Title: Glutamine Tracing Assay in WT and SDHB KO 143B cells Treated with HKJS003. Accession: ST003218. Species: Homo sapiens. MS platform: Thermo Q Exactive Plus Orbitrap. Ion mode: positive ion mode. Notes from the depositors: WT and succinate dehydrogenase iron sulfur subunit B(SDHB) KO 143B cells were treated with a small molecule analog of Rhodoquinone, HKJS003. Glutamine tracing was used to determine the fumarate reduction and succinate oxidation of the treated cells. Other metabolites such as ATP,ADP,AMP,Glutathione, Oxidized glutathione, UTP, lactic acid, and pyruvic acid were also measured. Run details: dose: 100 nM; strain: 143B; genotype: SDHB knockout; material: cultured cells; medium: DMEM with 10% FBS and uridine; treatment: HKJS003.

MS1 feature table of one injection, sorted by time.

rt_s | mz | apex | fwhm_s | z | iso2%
724 | 155.107 | 3.1e4 | 23 | - | -
724 | 236.899 | 2.9e4 | 45 | - | -
724 | 210.113 | 2.6e4 | 22 | - | -
724 | 204.923 | 2.1e4 | 10 | - | -
725 | 128.954 | 3.8e5 | 52 | - | -
725 | 180.904 | 6.0e4 | 57 | - | -
725 | 186.944 | 4.3e4 | 25 | - | -
725 | 238.953 | 4.1e4 | 58 | - | -
725 | 227.201 | 3.7e4 | 45 | - | -
725 | 88.079 | 3.6e4 | 19 | - | -
725 | 610.185 | 3.1e4 | 22 | - | -
725 | 313.321 | 2.9e4 | 13 | - | -
726 | 258.206 | 3.5e4 | 10 | - | -
726 | 168.978 | 3.3e4 | 74 | - | -
726 | 242.999 | 3.2e4 | 55 | - | -
726 | 141.091 | 3.2e4 | 94 | - | -
726 | 198.113 | 2.8e4 | 12 | - | -
726 | 78.956 | 2.7e4 | 14 | - | -
728 | 262.907 | 9.8e4 | 78 | - | -
728 | 487.214 | 6.3e4 | 17 | - | -
728 | 242.907 | 5.5e4 | 38 | - | -
728 | 158.922 | 5.2e4 | 70 | - | -
728 | 280.984 | 3.4e4 | 45 | - | -
728 | 184.889 | 2.9e4 | 17 | - | -
729 | 126.078 | 3.7e4 | 126 | - | -
729 | 222.921 | 3.5e4 | 38 | - | -
729 | 198.001 | 2.3e4 | 9 | - | -
729 | 169.170 | 2.2e4 | 13 | - | -
731 | 144.928 | 9.4e4 | 45 | - | -
731 | 223.955 | 6.5e4 | 62 | - | -
732 | 88.073 | 3.7e4 | 32 | - | -
732 | 251.185 | 3.4e4 | 96 | - | -
732 | 259.191 | 3.3e4 | 59 | - | -
732 | 107.967 | 3.0e4 | 32 | - | -
734 | 118.091 | 5.5e4 | 33 | - | -
734 | 130.164 | 4.5e4 | 54 | - | -
734 | 162.907 | 2.8e4 | 32 | - | -
735 | 74.095 | 1.5e5 | 32 | - | -
735 | 91.055 | 6.5e4 | 32 | - | -
737 | 160.076 | 1.5e5 | 43 | - | -
737 | 74.076 | 3.3e4 | 29 | - | -
737 | 108.057 | 2.4e4 | 14 | - | -
738 | 129.139 | 2.6e5 | 40 | - | -
738 | 209.075 | 9.0e4 | 26 | - | -
738 | 82.066 | 4.8e4 | 49 | - | -
738 | 215.158 | 4.7e4 | 22 | - | -
738 | 249.067 | 4.1e4 | 36 | - | -
738 | 223.169 | 4.0e4 | 104 | - | -
738 | 170.093 | 3.5e4 | 56 | - | -
738 | 387.030 | 3.5e4 | 10 | - | -
738 | 185.984 | 2.7e4 | 10 | - | -
738 | 211.169 | 2.6e4 | 12 | - | -
738 | 354.036 | 2.4e4 | 20 | - | -
738 | 133.101 | 2.3e4 | 9 | - | -
739 | 311.036 | 9.7e4 | 25 | - | -
739 | 289.054 | 8.6e4 | 22 | - | -
739 | 289.041 | 5.5e4 | 32 | - | -
739 | 207.051 | 4.6e4 | 17 | - | -
739 | 130.081 | 4.5e4 | 10 | - | -
739 | 181.015 | 3.5e4 | 28 | - | -
739 | 101.060 | 3.5e4 | 106 | - | -
739 | 333.300 | 3.3e4 | 45 | - | -
739 | 216.160 | 2.9e4 | 25 | - | -
739 | 429.279 | 2.6e4 | 23 | - | -
741 | 275.208 | 6.7e4 | 25 | - | -
741 | 337.170 | 5.9e4 | 17 | - | -
741 | 220.133 | 4.6e4 | 176 | - | -
741 | 214.099 | 4.5e4 | 35 | - | -
741 | 177.102 | 4.2e4 | 45 | - | -
741 | 308.218 | 4.1e4 | 23 | - | -
741 | 198.113 | 3.3e4 | 14 | - | -
741 | 686.202 | 3.2e4 | 29 | - | -
741 | 220.170 | 2.9e4 | 25 | - | -
741 | 365.036 | 2.9e4 | 12 | - | -
741 | 139.053 | 2.4e4 | 13 | - | -
741 | 150.128 | 2.4e4 | 12 | - | -
742 | 250.051 | 1.1e5 | 22 | - | -
742 | 131.086 | 8.0e4 | 7 | - | -
742 | 267.059 | 6.3e4 | 29 | - | -
742 | 76.104 | 3.2e4 | 19 | - | -
742 | 205.086 | 3.2e4 | 41 | - | -
744 | 210.109 | 1.0e5 | 23 | - | -
744 | 225.173 | 9.9e4 | 23 | - | -
744 | 231.069 | 9.4e4 | 29 | - | -
744 | 244.059 | 8.3e4 | 23 | - | -
744 | 315.188 | 7.4e4 | 16 | - | -
744 | 293.218 | 6.5e4 | 12 | - | -
744 | 413.165 | 6.5e4 | 16 | - | -
744 | 185.069 | 5.1e4 | 12 | - | -
744 | 145.097 | 5.0e4 | 74 | - | -
744 | 157.097 | 4.7e4 | 23 | - | -
744 | 236.165 | 3.7e4 | 147 | - | -
744 | 180.138 | 2.6e4 | 16 | - | -
744 | 172.112 | 2.2e4 | 12 | - | -
745 | 102.128 | 2.6e5 | 168 | - | -
745 | 148.110 | 1.7e5 | 16 | - | -
745 | 203.223 | 1.3e5 | 30 | - | -
745 | 355.155 | 7.9e4 | 45 | - | -
745 | 251.160 | 7.8e4 | 20 | - | -
745 | 173.129 | 4.7e4 | 35 | - | -
745 | 349.138 | 4.3e4 | 16 | - | -
745 | 435.147 | 3.8e4 | 10 | - | -
745 | 152.082 | 3.7e4 | 6 | - | -
745 | 363.047 | 3.5e4 | 16 | - | -
745 | 160.133 | 3.4e4 | 142 | - | -
745 | 313.176 | 2.9e4 | 10 | - | -
745 | 192.175 | 2.9e4 | 12 | - | -
745 | 387.019 | 2.9e4 | 14 | - | -
747 | 218.187 | 2.1e5 | 46 | 1 | -
747 | 184.134 | 4.9e4 | 23 | - | -
747 | 245.057 | 4.5e4 | 26 | - | -
747 | 201.160 | 3.7e4 | 14 | - | -
747 | 200.165 | 3.5e4 | 29 | - | -
747 | 167.118 | 3.3e4 | 43 | - | -
747 | 121.102 | 2.8e4 | 10 | - | -
747 | 247.043 | 2.4e4 | 12 | - | -
748 | 155.129 | 2.8e5 | 90 | - | -
748 | 359.164 | 7.0e4 | 19 | - | -
748 | 212.106 | 6.2e4 | 23 | - | -
748 | 468.183 | 5.6e4 | 10 | - | -
748 | 118.091 | 4.9e4 | 16 | - | -
748 | 206.191 | 4.8e4 | 62 | - | -
748 | 336.087 | 4.4e4 | 16 | - | -
748 | 170.154 | 4.2e4 | 36 | - | -
748 | 301.009 | 4.1e4 | 17 | - | -
748 | 171.102 | 4.0e4 | 42 | - | -
748 | 126.076 | 4.0e4 | 9 | - | -
748 | 168.102 | 3.6e4 | 163 | - | -
748 | 536.374 | 3.4e4 | 106 | - | -
748 | 91.071 | 3.0e4 | 22 | - | -
748 | 272.186 | 2.7e4 | 32 | - | -
748 | 198.149 | 2.4e4 | 14 | - | -
750 | 304.067 | 1.2e5 | 13 | - | -
750 | 360.033 | 8.1e4 | 12 | - | -
750 | 327.094 | 6.7e4 | 10 | - | -
750 | 91.054 | 5.3e4 | 9 | - | -
750 | 132.091 | 4.8e4 | 13 | - | -
750 | 526.432 | 3.6e4 | 22 | - | -
751 | 138.068 | 3.2e5 | 10 | - | -
751 | 367.135 | 2.1e5 | 13 | 1 | -
751 | 137.058 | 9.4e4 | 27 | - | -
751 | 251.135 | 7.0e4 | 30 | - | -
751 | 349.076 | 5.0e4 | 12 | - | -
751 | 97.040 | 4.0e4 | 16 | - | -
751 | 508.003 | 3.1e4 | 10 | - | -
751 | 137.019 | 3.1e4 | 9 | - | -
751 | 158.922 | 3.0e4 | 7 | - | -
752 | 255.098 | 1.9e5 | 29 | - | -
752 | 366.041 | 1.6e5 | 14 | - | -
752 | 303.214 | 5.6e4 | 27 | - | -
752 | 258.207 | 3.8e4 | 20 | - | -
754 | 137.063 | 1.1e5 | 32 | - | -
754 | 94.046 | 5.3e4 | 29 | - | -
754 | 136.112 | 4.6e4 | 58 | - | -
754 | 163.123 | 3.5e4 | 43 | - | -
755 | 137.095 | 8.6e4 | 6 | - | -
755 | 130.154 | 3.8e4 | 16 | - | -
755 | 222.117 | 2.5e4 | 9 | - | -
757 | 124.041 | 1.3e5 | 14 | - | -
758 | 137.085 | 1.1e5 | 19 | - | -
758 | 93.057 | 1.0e5 | 17 | - | -
758 | 137.054 | 9.1e4 | 13 | - | -
758 | 214.180 | 3.7e4 | 40 | - | -
758 | 251.185 | 3.6e4 | 13 | - | -
758 | 238.953 | 3.3e4 | 16 | - | -
758 | 154.098 | 2.5e4 | 10 | - | -
758 | 192.102 | 2.3e4 | 12 | - | -
760 | 91.055 | 5.6e4 | 14 | - | -
760 | 186.124 | 4.5e4 | 26 | - | -
760 | 135.081 | 3.7e4 | 7 | - | -
760 | 126.077 | 3.1e4 | 14 | - | -
760 | 75.099 | 3.0e4 | 22 | - | -
760 | 354.036 | 2.3e4 | 19 | - | -
761 | 94.066 | 2.8e5 | 30 | - | -
761 | 133.076 | 5.5e4 | 45 | - | -
761 | 221.017 | 5.1e4 | 10 | - | -
761 | 74.076 | 3.7e4 | 114 | - | -
761 | 146.168 | 3.4e4 | 27 | - | -
761 | 111.094 | 3.3e4 | 9 | - | -
761 | 242.999 | 3.2e4 | 16 | - | -
761 | 196.126 | 3.0e4 | 42 | - | -
763 | 182.118 | 3.5e4 | 125 | - | -
763 | 384.967 | 3.4e4 | 61 | - | -
763 | 279.101 | 2.7e4 | 59 | - | -
764 | 128.082 | 4.5e4 | 94 | - | -
764 | 216.160 | 4.5e4 | 9 | - | -
764 | 197.017 | 4.2e4 | 13 | - | -
764 | 76.104 | 2.6e4 | 19 | - | -
765 | 137.060 | 1.7e5 | 23 | - | -
765 | 137.082 | 1.5e5 | 22 | - | -
765 | 333.300 | 3.8e4 | 19 | - | -
765 | 200.165 | 3.7e4 | 14 | - | -
765 | 205.004 | 3.6e4 | 74 | - | -
765 | 258.939 | 3.5e4 | 7 | - | -
765 | 241.216 | 3.1e4 | 13 | - | -
765 | 159.053 | 2.8e4 | 10 | - | -
767 | 175.110 | 1.0e5 | 20 | - | -
767 | 119.061 | 3.7e4 | 27 | - | -
767 | 234.185 | 3.6e4 | 185 | - | -
768 | 74.094 | 1.4e5 | 9 | - | -
768 | 137.108 | 4.6e4 | 200 | - | -
768 | 112.051 | 4.2e4 | 80 | - | -
768 | 206.056 | 2.9e4 | 14 | - | -
768 | 192.175 | 2.6e4 | 7 | - | -
770 | 137.067 | 2.9e5 | 12 | - | -
770 | 151.035 | 1.2e5 | 119 | - | -
770 | 132.056 | 3.7e4 | 25 | - | -
770 | 106.087 | 3.2e4 | 16 | - | -
771 | 130.098 | 1.8e5 | 23 | - | -
771 | 154.923 | 3.7e4 | 16 | - | -
771 | 536.374 | 2.4e4 | 16 | - | -
773 | 175.127 | 1.6e5 | 20 | - | -
773 | 317.060 | 8.0e4 | 22 | - | -
773 | 238.228 | 4.6e4 | 13 | - | -
773 | 160.133 | 4.0e4 | 42 | - | -
773 | 259.076 | 4.0e4 | 12 | - | -
773 | 241.065 | 4.0e4 | 17 | - | -
773 | 127.123 | 3.0e4 | 10 | - | -
774 | 201.973 | 8.9e4 | 138 | - | -
774 | 228.171 | 3.7e4 | 13 | - | -
774 | 83.050 | 3.6e4 | 10 | - | -
774 | 143.118 | 3.4e4 | 88 | - | -
774 | 105.070 | 3.2e4 | 12 | - | -
774 | 180.074 | 2.9e4 | 14 | - | -
774 | 317.047 | 2.8e4 | 12 | - | -
774 | 185.984 | 2.7e4 | 14 | - | -
774 | 200.201 | 2.7e4 | 16 | - | -
774 | 114.103 | 2.6e4 | 16 | - | -
774 | 147.162 | 2.5e4 | 13 | - | -
776 | 158.093 | 2.3e5 | 20 | - | -
776 | 238.115 | 7.4e4 | 22 | - | -
776 | 213.075 | 6.2e4 | 19 | - | -
776 | 295.078 | 6.1e4 | 20 | - | -
776 | 386.207 | 5.6e4 | 10 | - | -
776 | 237.081 | 5.6e4 | 22 | - | -
776 | 235.057 | 4.3e4 | 19 | - | -
776 | 165.102 | 3.4e4 | 49 | - | -
777 | 176.117 | 3.5e5 | 20 | 1 | -
777 | 219.109 | 2.5e5 | 20 | - | -
777 | 91.055 | 6.1e4 | 17 | - | -
777 | 158.922 | 4.5e4 | 84 | - | -
777 | 157.109 | 4.4e4 | 23 | - | -
777 | 130.154 | 3.8e4 | 14 | - | -
777 | 300.892 | 3.7e4 | 58 | - | -
777 | 222.117 | 3.4e4 | 27 | - | -
777 | 123.092 | 3.2e4 | 35 | - | -
777 | 138.055 | 3.1e4 | 78 | - | -
777 | 526.432 | 2.6e4 | 25 | - | -
778 | 179.091 | 8.1e4 | 19 | - | -
778 | 107.086 | 3.7e4 | 22 | - | -
778 | 116.053 | 3.5e4 | 155 | - | -
778 | 194.154 | 3.2e4 | 35 | - | -
778 | 129.055 | 3.0e4 | 23 | - | -
778 | 108.056 | 2.6e4 | 13 | - | -
780 | 219.083 | 2.3e5 | 25 | - | -
780 | 175.125 | 1.2e5 | 22 | - | -
780 | 339.042 | 3.5e4 | 14 | - | -
780 | 211.133 | 3.4e4 | 19 | - | -
781 | 180.904 | 6.5e4 | 123 | - | -
781 | 102.055 | 4.2e4 | 28 | - | -
781 | 760.221 | 3.5e4 | 28 | - | -
781 | 166.097 | 2.4e4 | 12 | - | -
783 | 129.114 | 3.6e4 | 12 | - | -
784 | 244.191 | 4.0e4 | 68 | - | -
784 | 208.133 | 3.9e4 | 46 | - | -
784 | 97.040 | 3.1e4 | 32 | - | -
784 | 268.104 | 3.1e4 | 43 | - | -
784 | 163.123 | 3.0e4 | 12 | - | -
784 | 220.170 | 2.8e4 | 30 | - | -
786 | 258.939 | 4.1e4 | 151 | - | -
786 | 132.056 | 3.0e4 | 16 | - | -
786 | 144.175 | 2.6e4 | 16 | - | -
786 | 137.096 | 2.5e4 | 12 | - | -
787 | 110.097 | 2.8e4 | 45 | - | -
787 | 117.068 | 2.6e4 | 32 | - | -
787 | 508.004 | 2.6e4 | 10 | - | -
789 | 172.147 | 2.8e4 | 22 | - | -
789 | 214.099 | 2.6e4 | 13 | - | -
789 | 127.123 | 2.4e4 | 14 | - | -
790 | 238.953 | 3.6e4 | 90 | - | -
790 | 340.884 | 3.5e4 | 15 | - | -
790 | 154.098 | 3.3e4 | 29 | - | -
790 | 362.985 | 3.1e4 | 30 | - | -
790 | 206.055 | 2.8e4 | 16 | - | -
790 | 193.122 | 2.4e4 | 10 | - | -
791 | 167.082 | 3.6e4 | 13 | - | -
791 | 169.170 | 3.1e4 | 12 | - | -
793 | 218.984 | 3.4e4 | 9 | - | -
793 | 175.131 | 2.4e4 | 13 | - | -
793 | 105.070 | 2.4e4 | 13 | - | -
794 | 74.106 | 3.1e4 | 19 | - | -
794 | 122.081 | 2.7e4 | 30 | - | -
794 | 192.175 | 2.2e4 | 19 | - | -
794 | 300.202 | 2.1e4 | 10 | - | -
796 | 91.055 | 6.0e4 | 30 | - | -
796 | 210.113 | 2.7e4 | 30 | - | -
796 | 211.169 | 2.7e4 | 52 | - | -
796 | 240.143 | 2.4e4 | 19 | - | -
796 | 132.066 | 2.4e4 | 9 | - | -
796 | 122.060 | 2.3e4 | 6 | - | -
797 | 257.905 | 2.6e4 | 22 | - | -
799 | 236.899 | 4.1e4 | 25 | - | -
800 | 330.073 | 3.7e4 | 78 | - | -
800 | 185.184 | 3.3e4 | 57 | - | -
800 | 375.938 | 2.9e4 | 33 | - | -
800 | 420.332 | 2.6e4 | 20 | - | -
800 | 108.057 | 2.4e4 | 15 | - | -
800 | 212.033 | 2.2e4 | 12 | - | -
800 | 228.171 | 2.1e4 | 15 | - | -
802 | 222.962 | 3.2e4 | 16 | - | -
802 | 154.913 | 2.8e4 | 26 | - | -
802 | 200.201 | 2.5e4 | 7 | - | -
802 | 336.087 | 2.3e4 | 16 | - | -
802 | 201.160 | 2.2e4 | 13 | - | -
802 | 127.075 | 2.0e4 | 16 | - | -
803 | 610.184 | 3.0e4 | 15 | - | -
803 | 220.206 | 2.8e4 | 19 | - | -
803 | 76.104 | 2.7e4 | 39 | - | -
803 | 570.458 | 2.7e4 | 12 | - | -
803 | 99.100 | 2.2e4 | 15 | - | -
805 | 222.149 | 3.5e4 | 20 | - | -
805 | 111.021 | 3.2e4 | 43 | - | -
805 | 198.149 | 2.4e4 | 15 | - | -
805 | 142.098 | 2.2e4 | 9 | - | -
806 | 118.091 | 4.9e4 | 74 | - | -
806 | 130.164 | 4.0e4 | 23 | - | -
806 | 75.103 | 3.7e4 | 17 | - | -
806 | 377.229 | 3.3e4 | 23 | - | -
806 | 171.157 | 2.8e4 | 19 | - | -
806 | 172.112 | 2.8e4 | 70 | - | -
806 | 200.128 | 2.6e4 | 12 | - | -
806 | 166.098 | 2.5e4 | 15 | - | -
806 | 237.164 | 2.3e4 | 10 | - | -
806 | 167.093 | 2.1e4 | 13 | - | -
807 | 189.135 | 2.1e5 | 22 | - | -
807 | 358.234 | 3.8e4 | 10 | - | -
807 | 123.092 | 2.4e4 | 7 | - | -
807 | 153.066 | 2.3e4 | 13 | - | -
807 | 261.952 | 2.2e4 | 19 | - | -
809 | 161.096 | 3.0e4 | 91 | - | -
809 | 141.066 | 3.0e4 | 19 | - | -
809 | 239.164 | 2.5e4 | 16 | - | -
809 | 193.122 | 2.4e4 | 13 | - | -
809 | 303.921 | 2.3e4 | 22 | - | -
810 | 180.045 | 2.7e4 | 41 | - | -
810 | 180.067 | 2.2e4 | 16 | - | -
813 | 242.999 | 3.7e4 | 110 | - | -
813 | 126.055 | 3.2e4 | 32 | - | -
813 | 186.124 | 3.2e4 | 64 | - | -
813 | 173.129 | 2.6e4 | 13 | - | -
815 | 106.087 | 3.5e4 | 189 | - | -
815 | 238.228 | 3.4e4 | 45 | - | -
816 | 118.083 | 5.1e4 | 29 | - | -
816 | 75.103 | 3.1e4 | 26 | - | -
816 | 610.185 | 2.9e4 | 13 | - | -
816 | 137.984 | 2.5e4 | 13 | - | -
816 | 429.279 | 2.2e4 | 15 | - | -
818 | 138.103 | 3.2e4 | 42 | - | -
818 | 240.143 | 2.8e4 | 10 | - | -
819 | 454.870 | 3.4e4 | 28 | - | -
819 | 131.156 | 2.7e4 | 41 | - | -
819 | 218.984 | 2.3e4 | 15 | - | -
820 | 133.099 | 5.7e4 | 96 | - | -
820 | 206.154 | 3.1e4 | 65 | - | -
820 | 389.346 | 2.5e4 | 17 | - | -
820 | 178.159 | 2.5e4 | 28 | - | -
820 | 119.040 | 2.4e4 | 12 | - | -
820 | 244.033 | 2.0e4 | 13 | - | -
822 | 158.081 | 3.3e4 | 61 | - | -
822 | 194.154 | 2.7e4 | 17 | - | -
822 | 214.180 | 2.7e4 | 45 | - | -
822 | 83.050 | 2.2e4 | 10 | - | -
823 | 74.095 | 1.9e5 | 54 | - | -
823 | 105.070 | 3.7e4 | 26 | - | -
823 | 107.086 | 3.0e4 | 71 | - | -
823 | 163.033 | 2.8e4 | 41 | - | -
823 | 536.374 | 2.4e4 | 39 | - | -
823 | 304.176 | 2.1e4 | 10 | - | -
825 | 252.163 | 9.3e4 | 22 | - | -
825 | 182.118 | 3.8e4 | 97 | - | -
825 | 225.185 | 3.1e4 | 58 | - | -
825 | 170.154 | 2.7e4 | 33 | - | -
825 | 400.244 | 2.7e4 | 39 | - | -
825 | 159.100 | 2.7e4 | 25 | - | -
826 | 133.080 | 3.1e4 | 39 | - | -
826 | 125.096 | 2.8e4 | 29 | - | -
826 | 229.236 | 2.6e4 | 19 | - | -
826 | 127.123 | 2.5e4 | 19 | - | -
826 | 336.087 | 2.2e4 | 12 | - | -
828 | 216.123 | 3.2e4 | 33 | - | -
828 | 192.175 | 2.9e4 | 13 | - | -
828 | 154.913 | 2.4e4 | 23 | - | -
828 | 198.113 | 2.3e4 | 30 | - | -
828 | 197.118 | 2.1e4 | 13 | - | -
828 | 140.071 | 2.0e4 | 17 | - | -
828 | 117.067 | 2.0e4 | 15 | - | -
829 | 130.164 | 4.2e4 | 23 | - | -
829 | 226.905 | 2.8e4 | 51 | - | -
829 | 171.157 | 2.7e4 | 32 | - | -
829 | 274.994 | 2.5e4 | 25 | - | -
